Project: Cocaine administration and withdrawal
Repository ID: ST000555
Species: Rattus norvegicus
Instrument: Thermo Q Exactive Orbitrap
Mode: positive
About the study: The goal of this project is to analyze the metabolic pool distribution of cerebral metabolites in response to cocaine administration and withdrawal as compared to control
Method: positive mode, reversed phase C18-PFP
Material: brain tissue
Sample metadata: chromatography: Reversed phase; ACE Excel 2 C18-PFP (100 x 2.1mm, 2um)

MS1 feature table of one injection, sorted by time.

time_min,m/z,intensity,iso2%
3.44,747.6,2.9e4,-
3.44,449.8,9.4e4,-
3.44,447.0,8.7e4,-
3.44,335.2,6.9e4,-
3.44,298.0,6.5e4,-
3.44,870.1,6.4e4,-
3.44,450.7,4.6e4,-
3.44,468.5,4.1e4,-
3.44,966.9,4.0e4,-
3.44,754.1,3.8e4,-
3.44,427.2,3.8e4,-
3.44,829.7,3.5e4,-
3.44,417.2,3.2e4,-
3.44,748.1,3.0e4,-
3.44,299.0,2.9e4,-
3.44,566.6,2.8e4,-
3.44,611.9,2.8e4,-
3.44,82.8,2.8e4,-
3.44,822.3,2.7e4,-
3.44,311.2,2.7e4,-
3.44,258.1,2.7e4,-
3.44,784.0,2.6e4,-
3.44,680.2,2.6e4,-
3.44,798.9,2.6e4,-
3.45,606.9,8.8e4,-
3.45,766.0,8.4e4,-
3.45,775.4,6.2e4,-
3.45,605.9,5.9e4,-
3.45,778.7,5.6e4,-
3.45,917.4,5.1e4,-
3.45,881.1,5.1e4,-
3.45,632.6,5.0e4,-
3.45,271.1,4.9e4,-
3.45,777.5,4.8e4,-
3.45,313.0,4.6e4,-
3.45,240.1,4.1e4,-
3.45,817.8,3.8e4,-
3.45,683.1,3.7e4,-
3.45,748.9,3.6e4,-
3.45,802.2,3.2e4,-
3.45,426.2,3.1e4,-
3.45,963.8,3.0e4,-
3.45,338.0,2.7e4,-
3.45,825.8,2.6e4,-
3.46,382.2,9.1e4,-
3.46,579.1,7.4e4,-
3.46,785.0,7.3e4,-
3.46,312.0,6.7e4,-
3.46,134.2,6.2e4,-
3.46,736.8,5.8e4,-
3.46,774.5,5.7e4,-
3.46,314.9,5.3e4,-
3.46,794.3,5.0e4,-
3.46,331.0,4.6e4,-
3.46,691.8,4.3e4,-
3.46,758.5,4.3e4,-
3.46,363.9,4.2e4,-
3.46,425.2,4.1e4,-
3.46,773.7,3.9e4,-
3.46,862.0,3.9e4,-
3.46,821.7,3.7e4,-
3.46,834.9,3.6e4,-
3.46,646.9,3.4e4,-
3.46,241.0,3.4e4,-
3.46,332.1,3.4e4,-
3.46,601.9,3.3e4,-
3.46,316.0,3.3e4,-
3.46,953.0,2.9e4,-
3.46,729.0,2.9e4,-
3.46,796.2,2.8e4,-
3.46,988.6,2.6e4,-
3.46,255.1,1.1e5,-
3.46,179.4,9.6e4,-
3.46,602.9,8.8e4,-
3.46,136.2,7.6e4,-
3.46,605.0,7.2e4,-
3.46,202.1,6.8e4,-
3.46,882.6,6.7e4,-
3.46,604.0,6.6e4,-
3.46,424.2,5.5e4,-
3.46,423.2,5.2e4,-
3.46,592.7,4.7e4,-
3.46,827.2,4.5e4,-
3.46,691.0,4.0e4,-
3.46,436.8,4.0e4,-
3.46,894.2,3.9e4,-
3.46,314.1,3.7e4,-
3.46,445.0,3.5e4,-
3.46,796.8,3.4e4,-
3.46,318.2,3.3e4,-
3.46,563.1,3.3e4,-
3.46,730.8,2.8e4,-
3.46,888.3,2.7e4,-
3.46,616.5,2.7e4,-
3.46,704.6,2.7e4,-
3.47,250.1,1.1e5,-
3.47,376.4,8.9e4,-
3.47,588.6,4.8e4,-
3.47,760.4,4.4e4,-
3.47,330.2,3.7e4,-
3.47,415.2,3.4e4,-
3.47,297.1,3.2e4,-
3.47,851.7,3.1e4,-
3.47,296.2,3.1e4,-
3.47,609.9,2.8e4,-
3.48,921.2,6.2e4,-
3.48,329.7,4.8e4,-
3.48,215.1,4.4e4,-
3.48,289.1,3.6e4,-
3.48,254.4,3.6e4,-
3.48,588.3,3.4e4,-
3.49,214.0,7.9e4,-
3.49,329.3,4.0e4,-
3.49,979.5,2.8e4,-
3.49,260.1,5.3e4,-
3.49,851.1,4.6e4,-
3.49,140.2,3.2e4,-
3.49,924.0,2.6e4,-
3.50,117.2,4.7e4,-
3.51,687.2,4.3e4,-
3.51,188.1,3.9e4,-
3.51,686.0,3.7e4,-
3.51,390.3,8.3e4,14
3.51,218.0,7.1e4,-
3.51,824.5,7.0e4,-
3.51,776.3,6.0e4,-
3.51,970.1,3.9e4,-
3.51,687.5,3.1e4,-
3.52,696.4,1.1e5,13
3.52,348.7,7.6e4,-
3.52,916.7,3.8e4,-
3.52,226.1,3.6e4,-
3.52,340.3,3.2e4,-
3.52,915.9,2.8e4,-
3.52,647.0,2.6e4,-
3.53,80.3,3.2e4,-
3.53,224.1,4.4e4,-
3.53,416.3,4.3e4,-
3.53,223.2,4.1e4,-
3.53,206.9,3.8e4,-
3.53,399.3,3.6e4,-
3.53,100.2,3.4e4,-
3.54,208.1,4.4e4,-
3.54,842.2,4.1e4,-
3.54,287.1,3.7e4,-
3.55,343.2,8.1e4,-
3.56,344.2,3.4e4,-
3.56,346.2,2.8e4,-
3.56,306.1,5.5e4,24
3.57,889.3,4.5e4,-
3.57,372.3,4.2e4,-
3.58,690.8,3.4e4,-
3.58,688.5,3.1e4,-
3.58,871.4,2.6e4,-
3.58,380.0,8.4e4,-
3.58,370.8,7.0e4,-
3.58,920.6,6.8e4,-
3.58,868.7,5.4e4,-
3.58,304.2,5.1e4,-
3.58,362.3,4.6e4,-
3.58,174.2,4.6e4,-
3.58,92.5,3.4e4,-
3.58,836.0,3.2e4,-
3.58,951.6,2.9e4,-
3.59,920.8,9.2e4,-
3.59,740.4,6.5e4,16
3.59,823.9,5.7e4,-
3.59,381.9,5.6e4,-
3.59,745.6,5.0e4,-
3.59,377.2,4.4e4,-
3.59,892.6,3.7e4,-
3.59,860.9,3.3e4,-
3.59,861.5,3.2e4,-
3.60,438.3,7.9e4,-
3.60,813.3,6.3e4,-
3.60,844.0,5.7e4,-
3.60,162.1,5.1e4,-
3.60,371.2,4.4e4,-
3.60,913.9,3.6e4,-
3.60,973.2,3.5e4,-
3.60,855.0,3.0e4,-
3.60,94.3,2.9e4,-
3.61,914.5,4.8e4,-
3.61,896.9,3.7e4,-
3.61,421.2,3.4e4,-
3.61,856.1,2.9e4,-
3.61,832.7,2.8e4,-
3.61,905.4,4.8e4,-
3.61,913.4,4.0e4,-
3.61,518.3,3.4e4,-
3.61,790.2,3.2e4,-
3.62,273.2,4.5e4,-
3.62,704.6,3.3e4,-
3.62,251.2,2.6e4,-
3.63,352.3,5.4e4,11
3.63,938.4,4.7e4,-
3.63,704.1,3.7e4,-
3.63,736.7,2.7e4,-
3.63,730.6,4.8e4,-
3.63,235.1,3.2e4,-
